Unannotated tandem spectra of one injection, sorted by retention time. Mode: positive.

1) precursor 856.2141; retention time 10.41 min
# Strong (above 25% of base peak)
856.206 357.070 355.073 356.072 373.100
# Medium (5-25%)
358.073 361.026 300.063 301.058 431.094 281.049 371.100 285.015 299.071 360.033 287.009 372.103 302.064 447.116 359.030 343.015 223.064 147.069 429.098 150.048 342.019 375.075 267.006 225.059 362.015 430.092 225.038

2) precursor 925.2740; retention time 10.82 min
# Strong (above 25% of base peak)
355.071 371.102 356.072 429.089 359.028
# Medium (5-25%)
299.062 357.069 372.104 341.018 445.122 922.010 281.052 431.087 300.062 297.082 373.101 360.029 430.088 285.009 223.065 224.063 446.125 342.020 225.043 267.000 167.058 361.028 415.039
# Weak (below 5%)
239.093 358.071 301.056 147.068 149.046 416.037 504.106 190.903

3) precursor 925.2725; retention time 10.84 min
# Strong (above 25% of base peak)
355.070 371.102 429.088 299.062 356.072 359.029
# Medium (5-25%)
223.066 445.120 357.070 372.101 281.052 430.092 922.009 285.009 431.088 300.065 341.023 447.124 360.028 373.106 266.999 297.082 239.095 358.071 361.027 167.055 224.068
# Weak (below 5%)
225.046 149.044 342.020 343.019 221.087 446.122 298.081 301.061 374.088

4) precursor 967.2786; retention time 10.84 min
# Strong (above 25% of base peak)
355.071 429.089 371.102 359.029 356.072
# Medium (5-25%)
299.062 430.091 239.095 360.030 357.068 341.018 445.121 285.013 281.053 431.089 223.062 372.104 221.085 361.030 225.044 342.020 373.086 297.081 300.060 149.046 446.121 415.037 295.103
# Weak (below 5%)
504.110 240.100 358.066 73.047 287.009 167.056 343.016 207.031

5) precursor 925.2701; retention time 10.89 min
# Strong (above 25% of base peak)
355.072 356.072 371.103 429.090 359.028 299.064
# Medium (5-25%)
922.006 357.074 445.123 373.101 285.010 281.053 223.067 167.057 431.080 372.105 430.085 300.073 446.121 341.028 149.044 360.037 343.015 266.993 147.067 503.111 224.069
# Weak (below 5%)
73.047 361.027 923.005 362.023 302.055 297.081 225.068 298.088 239.102

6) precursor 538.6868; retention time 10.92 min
# Strong (above 25% of base peak)
282.281
# Medium (5-25%)
299.307 283.284 318.792 281.298 408.790 381.801 355.069 285.008 264.268 363.793 489.802 426.803 309.105 453.782 379.785 319.793 336.808 225.041 289.793 382.800 309.814
# Weak (below 5%)
223.066 365.184 471.790 281.051 265.272 311.310 337.811 354.816 299.063

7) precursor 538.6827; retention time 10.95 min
# Strong (above 25% of base peak)
282.280
# Medium (5-25%)
355.069 281.297 363.787 426.799 283.283 318.789 299.307 408.787 336.806 300.064 381.800 223.060 453.789 285.011 264.269 280.869 289.785 371.169 225.043 365.167
# Weak (below 5%)
356.070 471.789 73.046 299.060 319.793 309.812

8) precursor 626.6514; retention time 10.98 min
# Strong (above 25% of base peak)
623.033 624.035
# Medium (5-25%)
541.014 625.035 540.013 622.031
# Weak (below 5%)
478.989 393.975 542.014 477.992 559.019 331.952 456.996 355.070 223.062 190.902 560.022

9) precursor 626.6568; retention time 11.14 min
# Strong (above 25% of base peak)
623.034 624.033
# Medium (5-25%)
541.012 625.037 542.014 190.902 355.071 478.992 477.993 622.024 540.013 394.980 456.997
# Weak (below 5%)
359.030 351.956 479.997 455.984 559.004 73.046 393.980

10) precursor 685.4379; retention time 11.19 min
# Strong (above 25% of base peak)
685.437
# Weak (below 5%)
190.905

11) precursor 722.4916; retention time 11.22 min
# Strong (above 25% of base peak)
685.437 551.331 607.392 495.265 686.440 663.453
# Medium (5-25%)
608.399 552.336 496.271 664.455 439.203
# Weak (below 5%)
553.333 665.459 497.269

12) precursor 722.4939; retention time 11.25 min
# Strong (above 25% of base peak)
685.437 551.331 607.390 495.267 686.438 663.453
# Medium (5-25%)
608.396 552.337 664.453 496.274 439.206
# Weak (below 5%)
609.404 685.355 553.335

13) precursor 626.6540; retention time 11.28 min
# Strong (above 25% of base peak)
623.033 624.034
# Medium (5-25%)
541.012 625.045 355.071 190.903 477.989
# Weak (below 5%)
622.023 559.015 281.046 299.065 476.998 223.065 267.004 289.949 456.990

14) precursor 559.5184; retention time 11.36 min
# Strong (above 25% of base peak)
559.519
# Medium (5-25%)
559.128
# Weak (below 5%)
559.431 559.368

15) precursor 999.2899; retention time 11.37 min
# Strong (above 25% of base peak)
355.072 371.100 429.092 356.069
# Medium (5-25%)
372.101 299.064 359.030 223.065 445.124 357.071 430.090 285.010 341.017 281.051 431.084 373.101 358.070 360.032 446.119 297.078
# Weak (below 5%)
503.103 225.042 447.127 300.059 149.045 361.024 343.017 374.083 207.036 519.130 268.979

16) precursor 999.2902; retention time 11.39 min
# Strong (above 25% of base peak)
355.071 371.102 299.062 356.071 429.090
# Medium (5-25%)
445.126 357.068 430.090 359.030 223.066 372.102 225.044 285.009 297.088 446.124 281.049 149.046 360.031 431.087 341.023 301.059 373.097 503.107 300.065 415.043 239.093 358.066 342.022 361.028 447.120
# Weak (below 5%)
282.054 190.901 504.109

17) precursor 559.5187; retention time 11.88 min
# Strong (above 25% of base peak)
559.518
# Medium (5-25%)
90.976

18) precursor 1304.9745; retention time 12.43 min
# Strong (above 25% of base peak)
701.961 703.957
# Medium (5-25%)
711.957 683.948 1304.966 702.965 685.953 713.959 622.018 704.974
# Weak (below 5%)
851.904 701.851 684.991

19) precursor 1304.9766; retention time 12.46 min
# Strong (above 25% of base peak)
701.963 703.961 683.949
# Medium (5-25%)
702.970 1304.975 711.959 713.955 622.025 685.950 705.968 684.962
# Weak (below 5%)
704.972

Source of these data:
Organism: Acinonyx jubatus
Acquired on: maXis
Material: feces
Health: healthy
Time: day 7 of diet change
Study: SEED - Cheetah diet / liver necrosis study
